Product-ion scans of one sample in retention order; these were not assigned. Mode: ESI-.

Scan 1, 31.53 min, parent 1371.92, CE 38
1353.82 | 28
1117.76 | 30
832.53 | 55
831.53 | 93
830.53 | 77
807.42 | 316
805.73 | 29
779.47 | 227
778.66 | 67
777.47 | 94
776.41 | 58
775.36 | 22
727.45 | 80
699.50 | 82
671.42 | 999
643.41 | 940
435.27 | 28
417.31 | 72
407.31 | 176
389.29 | 240

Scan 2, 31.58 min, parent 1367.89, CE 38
1157.68 | 85
1139.62 | 23
1131.58 | 113
1113.54 | 57
1103.65 | 102
1091.70 | 35
1085.56 | 27
863.49 | 24
830.49 | 42
829.46 | 999
803.43 | 192
801.43 | 166
776.51 | 37
775.42 | 926
747.38 | 21
727.48 | 22
593.38 | 25
565.28 | 85
539.32 | 21
389.33 | 48

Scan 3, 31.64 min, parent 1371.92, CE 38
1117.57 | 51
1089.54 | 31
832.54 | 22
831.46 | 41
830.49 | 29
807.42 | 315
779.54 | 247
778.82 | 52
777.47 | 28
776.45 | 32
727.51 | 76
699.46 | 74
671.41 | 999
643.41 | 885
435.37 | 21
417.27 | 73
407.25 | 165
389.33 | 223

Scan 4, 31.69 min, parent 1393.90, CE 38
1157.64 | 176
1139.61 | 76
1129.61 | 94
1117.64 | 33
1111.50 | 27
830.47 | 25
829.48 | 999
802.45 | 24
801.44 | 959
565.28 | 97
389.22 | 26

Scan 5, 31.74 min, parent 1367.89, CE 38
1157.65 | 86
1139.77 | 21
1131.65 | 104
1113.61 | 53
1103.59 | 99
1091.61 | 33
1085.72 | 32
857.50 | 31
830.57 | 29
829.48 | 999
803.50 | 225
802.84 | 28
801.46 | 211
776.48 | 20
775.41 | 899
747.54 | 20
593.35 | 21
565.26 | 74
417.30 | 21
389.39 | 41

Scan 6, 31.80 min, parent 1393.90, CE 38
1157.64 | 171
1139.62 | 72
1129.62 | 92
1117.80 | 31
1111.53 | 22
863.50 | 23
829.48 | 999
801.45 | 930
565.26 | 88
389.25 | 21

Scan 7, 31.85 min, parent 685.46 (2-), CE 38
1118.61 | 158
1117.59 | 436
1090.61 | 99
1089.60 | 279
881.35 | 23
853.41 | 52
567.52 | 324
553.50 | 211
435.35 | 35
417.26 | 101
390.30 | 33
389.22 | 331
282.31 | 58
281.26 | 599
254.30 | 92
253.22 | 999

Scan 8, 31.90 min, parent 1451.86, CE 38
1393.82 | 999
829.50 | 33
801.53 | 31

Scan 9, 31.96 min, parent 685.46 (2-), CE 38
1118.62 | 144
1117.64 | 374
1117.00 | 49
1090.63 | 88
1089.60 | 284
881.41 | 25
853.43 | 36
567.53 | 333
553.52 | 216
435.39 | 35
417.21 | 102
390.27 | 30
389.26 | 305
282.38 | 60
281.27 | 633
254.37 | 85
253.24 | 999

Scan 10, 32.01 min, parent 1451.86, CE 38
1393.83 | 999
829.50 | 29
801.43 | 31

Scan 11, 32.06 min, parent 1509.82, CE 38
1451.65 | 999
1393.85 | 659
1393.24 | 46
1163.40 | 52
1135.36 | 24
829.47 | 20
801.54 | 25

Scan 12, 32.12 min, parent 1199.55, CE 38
1163.55 | 999

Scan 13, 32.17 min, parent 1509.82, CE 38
1451.81 | 999
1451.12 | 129
1393.81 | 801
1163.53 | 58
945.19 | 26
917.27 | 22
887.40 | 24
829.55 | 31
801.49 | 34

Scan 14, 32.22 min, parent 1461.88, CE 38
1393.82 | 999

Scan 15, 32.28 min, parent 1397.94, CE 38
1160.73 | 69
1159.94 | 86
1158.81 | 52
1132.63 | 65
833.58 | 158
832.52 | 298
831.53 | 477
830.58 | 319
829.70 | 179
807.50 | 326
805.47 | 321
804.52 | 303
803.50 | 389
802.50 | 389
801.42 | 103
779.46 | 97
727.48 | 93
725.75 | 43
699.51 | 40
697.47 | 387
671.42 | 999
669.46 | 997
643.51 | 418
433.27 | 43
417.33 | 73
415.20 | 84
407.30 | 153
389.26 | 120

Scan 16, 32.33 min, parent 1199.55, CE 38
1163.56 | 999

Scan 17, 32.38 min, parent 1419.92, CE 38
1184.67 | 25
1183.66 | 179
1165.63 | 79
1157.68 | 103
1155.73 | 115
1143.74 | 43
1139.80 | 29
1137.38 | 31
863.48 | 22
861.56 | 33
856.54 | 41
855.49 | 456
830.44 | 55
829.53 | 849
828.86 | 171
827.45 | 999
802.42 | 24
801.43 | 409
593.41 | 21
591.27 | 30
565.26 | 105
547.29 | 21

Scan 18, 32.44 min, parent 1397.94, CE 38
1379.74 | 50
1143.01 | 38
1117.60 | 38
833.46 | 141
832.54 | 98
831.55 | 161
830.61 | 119
829.67 | 56
807.42 | 320
805.56 | 354
804.59 | 97
803.57 | 145
802.50 | 146
801.40 | 43
779.35 | 119
753.47 | 54
727.52 | 80
725.55 | 108
697.43 | 443
671.55 | 945
670.94 | 138
669.40 | 999
643.53 | 314
433.30 | 67
417.33 | 122
415.28 | 144
407.32 | 205
389.24 | 124

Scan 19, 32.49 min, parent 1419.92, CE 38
1183.66 | 150
1165.63 | 67
1157.74 | 88
1155.62 | 129
1143.70 | 27
1139.62 | 27
1137.61 | 35
857.61 | 28
856.57 | 24
855.46 | 446
830.51 | 59
829.44 | 999
827.46 | 959
801.44 | 364
799.46 | 25
593.34 | 23
591.26 | 21
565.38 | 112
415.30 | 21

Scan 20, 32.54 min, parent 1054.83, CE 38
994.72 | 999

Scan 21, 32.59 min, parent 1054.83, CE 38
994.70 | 999

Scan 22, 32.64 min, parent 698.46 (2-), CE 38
1144.62 | 170
1143.68 | 226
1143.08 | 42
1118.64 | 116
1117.64 | 213
1116.68 | 188
1115.60 | 352
1090.49 | 58
1089.50 | 40
630.28 | 41
580.64 | 243
567.41 | 134
566.48 | 171
562.07 | 28
553.82 | 32
417.43 | 105
416.75 | 64
415.27 | 84
390.23 | 38
389.19 | 294
307.29 | 121
282.31 | 82
281.29 | 769
280.59 | 69
279.24 | 607
254.33 | 64
253.29 | 999
251.30 | 34

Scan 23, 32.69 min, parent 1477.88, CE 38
1420.98 | 34
1419.82 | 999
1409.97 | 28
1408.91 | 72
827.51 | 23

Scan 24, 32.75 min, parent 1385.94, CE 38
1367.62 | 30
1365.67 | 29
1266.28 | 22
1255.76 | 22
1232.10 | 32
1132.22 | 51
1103.69 | 26
829.99 | 30
821.59 | 141
807.77 | 118
807.00 | 94
793.53 | 198
779.38 | 117
727.83 | 66
713.57 | 68
710.86 | 24
685.52 | 502
671.46 | 999
657.53 | 791
656.92 | 107
643.34 | 288
629.51 | 22
435.49 | 66
421.40 | 82
417.21 | 150
407.28 | 133
403.07 | 193
389.27 | 88

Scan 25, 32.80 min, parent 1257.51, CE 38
1221.47 | 999
1199.92 | 21
1199.31 | 76
1185.59 | 25
1163.66 | 153

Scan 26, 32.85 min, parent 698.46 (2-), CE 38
1143.81 | 253
1118.78 | 67
1117.72 | 253
1116.58 | 117
1115.52 | 244
683.74 | 62
679.40 | 61
630.58 | 113
629.35 | 74
582.13 | 73
581.34 | 69
580.56 | 233
579.92 | 67
567.50 | 159
566.61 | 214
562.57 | 112
561.70 | 74
462.52 | 88
417.31 | 107
415.40 | 103
389.36 | 294
307.23 | 88
282.32 | 63
281.26 | 791
279.34 | 495
254.23 | 81
253.29 | 999
251.24 | 105

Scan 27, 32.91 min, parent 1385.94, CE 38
1368.09 | 34
1340.83 | 21
1327.91 | 124
1326.94 | 51
1131.61 | 73
1117.11 | 20
1103.52 | 28
821.48 | 111
807.52 | 223
793.37 | 272
779.44 | 164
741.44 | 44
727.59 | 52
713.33 | 73
699.60 | 42
685.46 | 340
671.49 | 951
657.37 | 999
643.48 | 395
421.25 | 92
417.48 | 99
416.82 | 40
407.22 | 121
403.21 | 155
389.30 | 144

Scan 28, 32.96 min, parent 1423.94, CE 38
1186.65 | 22
1185.74 | 22
1168.65 | 55
1159.77 | 34
1158.64 | 101
1157.52 | 33
1140.72 | 56
1118.56 | 24
858.74 | 39
857.25 | 53
831.49 | 385
830.52 | 999
829.51 | 959
807.25 | 49
803.60 | 27
802.41 | 57
801.51 | 22
727.42 | 40
697.50 | 50
695.43 | 196
671.43 | 201
669.54 | 45
667.46 | 26
643.41 | 33
593.21 | 22
565.38 | 69
417.31 | 48
407.13 | 32

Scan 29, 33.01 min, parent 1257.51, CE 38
1221.45 | 999
1199.45 | 124
1185.45 | 31
1163.52 | 89

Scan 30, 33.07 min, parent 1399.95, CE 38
831.52 | 27
807.39 | 296
805.56 | 21
727.45 | 83
699.64 | 57
671.40 | 999
643.39 | 42
435.38 | 20
417.31 | 70
407.33 | 57
389.22 | 32

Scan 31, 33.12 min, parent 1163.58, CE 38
1002.55 | 203
1001.53 | 601
984.62 | 295
983.50 | 999
840.59 | 70
839.47 | 180
822.52 | 78
821.42 | 268
803.49 | 46

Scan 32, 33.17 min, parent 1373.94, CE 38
1355.87 | 21
1091.71 | 47
835.52 | 87
809.53 | 36
807.47 | 289
806.80 | 22
781.39 | 280
779.46 | 32
755.60 | 36
753.56 | 78
727.50 | 94
701.53 | 65
699.42 | 356
673.49 | 117
672.65 | 39
671.40 | 932
645.47 | 999
643.43 | 109
617.37 | 290
435.38 | 111
417.24 | 270
409.32 | 21
407.30 | 137
391.37 | 21
389.22 | 154

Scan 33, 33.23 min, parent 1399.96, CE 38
1117.65 | 27
807.47 | 266
806.80 | 23
727.47 | 87
699.44 | 62
671.41 | 999
643.53 | 48
435.35 | 24
417.32 | 79
407.34 | 71
389.29 | 37

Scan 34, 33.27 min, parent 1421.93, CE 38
1185.65 | 52
1167.65 | 28
1157.66 | 107
1139.56 | 29
863.45 | 20
857.49 | 67
829.47 | 999
801.46 | 64
593.36 | 22
565.27 | 40

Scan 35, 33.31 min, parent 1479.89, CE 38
1421.84 | 999
887.34 | 22
829.51 | 56

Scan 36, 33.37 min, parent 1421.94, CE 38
1185.65 | 55
1167.66 | 31
1157.66 | 106
1139.56 | 30
863.46 | 21
857.52 | 82
829.47 | 999
801.45 | 75
593.34 | 22
565.28 | 37

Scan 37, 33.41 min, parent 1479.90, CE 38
1421.83 | 999
829.50 | 54

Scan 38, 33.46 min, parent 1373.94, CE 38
1355.53 | 29
1337.29 | 47
1145.68 | 40
1119.41 | 27
1091.71 | 49
835.39 | 94
809.47 | 77
807.45 | 335
781.56 | 266
779.43 | 80
755.65 | 29
753.33 | 82
729.48 | 25
727.48 | 99
701.40 | 77
699.40 | 338
673.38 | 272
671.45 | 999
645.49 | 719
644.86 | 228
643.36 | 236
617.46 | 307
435.31 | 108
417.37 | 345
409.38 | 36
407.27 | 147
391.30 | 34
389.25 | 208

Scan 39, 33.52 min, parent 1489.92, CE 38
1422.89 | 704
1421.93 | 999
1421.29 | 87

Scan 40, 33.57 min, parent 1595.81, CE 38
1539.59 | 795
1538.66 | 750
1537.68 | 346
1481.81 | 730
1480.75 | 999
1479.81 | 739
1479.19 | 109
1423.96 | 40
1422.96 | 85
1421.89 | 149

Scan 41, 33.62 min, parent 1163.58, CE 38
1002.54 | 230
1001.54 | 637
984.53 | 308
983.50 | 999
840.61 | 38
839.52 | 210
822.51 | 96
821.47 | 224
803.41 | 41

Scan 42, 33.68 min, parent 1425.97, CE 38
1188.76 | 72
1187.82 | 54
1160.77 | 102
1159.82 | 90
1142.70 | 53
860.56 | 65
859.66 | 137
858.66 | 111
833.47 | 319
832.52 | 574
831.50 | 999
830.54 | 776
829.66 | 400
807.43 | 220
804.51 | 69
803.45 | 121
802.46 | 91
753.62 | 70
727.42 | 72
725.56 | 61
699.48 | 149
697.42 | 819
671.39 | 741
669.48 | 138
435.28 | 53
417.26 | 141
415.30 | 77
407.31 | 67

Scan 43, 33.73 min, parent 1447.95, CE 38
1211.67 | 95
1193.72 | 29
1185.73 | 51
1183.66 | 168
1165.50 | 46
1157.69 | 42
1143.56 | 24
883.57 | 76
857.56 | 208
856.67 | 87
855.48 | 999
830.51 | 51
829.46 | 978
827.45 | 185
801.42 | 85
593.28 | 38
565.22 | 55
417.28 | 27

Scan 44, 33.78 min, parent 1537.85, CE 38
1479.65 | 999
1421.91 | 665
1421.29 | 63
1191.56 | 28
1163.40 | 39
945.20 | 26
829.48 | 40

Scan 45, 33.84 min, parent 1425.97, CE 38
1407.85 | 48
1160.68 | 83
860.58 | 49
859.60 | 66
858.63 | 44
835.46 | 89
833.53 | 317
832.53 | 314
831.49 | 554
830.46 | 449
829.50 | 167
807.44 | 315
805.59 | 85
803.46 | 72
753.60 | 94
727.45 | 106
725.61 | 118
699.61 | 216
699.00 | 54
697.52 | 999
671.48 | 986
669.41 | 244
643.48 | 75
443.28 | 58
435.32 | 80
417.24 | 216
415.30 | 90
407.32 | 95

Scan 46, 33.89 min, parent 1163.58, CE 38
1002.65 | 209
1001.53 | 604
984.53 | 359
983.52 | 999
840.44 | 45
839.48 | 149
822.53 | 84
821.47 | 230
803.45 | 53

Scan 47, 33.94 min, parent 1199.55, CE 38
1163.56 | 999

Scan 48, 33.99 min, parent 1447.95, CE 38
1211.68 | 65
1193.68 | 39
1185.71 | 45
1184.84 | 21
1183.67 | 156
1165.55 | 48
1157.72 | 51
889.57 | 21
883.46 | 97
863.49 | 22
857.53 | 241
856.60 | 82
855.49 | 999
830.54 | 84
829.47 | 975
827.47 | 278
801.35 | 81
593.35 | 51
591.43 | 24
565.39 | 57
417.35 | 35

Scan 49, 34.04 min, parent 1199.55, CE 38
1163.57 | 999

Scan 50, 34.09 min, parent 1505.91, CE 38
1448.99 | 27
1447.92 | 999
1447.22 | 102
1437.98 | 73
1436.97 | 178
1436.22 | 22
855.49 | 21

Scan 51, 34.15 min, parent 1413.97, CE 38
1395.79 | 69
1356.53 | 41
1355.84 | 204
1354.79 | 128
1353.74 | 67
1345.04 | 23
1131.54 | 62
835.48 | 46
830.85 | 25
821.43 | 302
807.53 | 331
793.43 | 74
755.69 | 33
741.57 | 54
727.56 | 73
726.91 | 22
713.63 | 38
699.48 | 157
685.46 | 999
684.85 | 20
671.50 | 900
657.61 | 150
656.95 | 52
435.32 | 73
421.09 | 77
417.30 | 203
407.25 | 82
403.37 | 91

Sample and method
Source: Homo sapiens
Acquired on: Thermo LTQ XL
Study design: Lipidomics of phospholipids co-purified with the human LAT1-4F2hc amino acid transporter complex expressed in HEK cells. Untreated complex is compared with a progressively delipidated complex to tell which lipids bind most tightly.
Method: reversed phase C18, LC-MS/MS, Thermo LTQ XL
Genotype: wild type
Treatment: untreated
Material: LAT1-4F2hc complex purified from HEK cells
Sample: chromatography: Reversed phase; Thermo Acclaim PepMap 100 C18 (150 x 0.007 mm, 3um, 100A)
Title: LAT1-4F2hc Lipidomics
Accession: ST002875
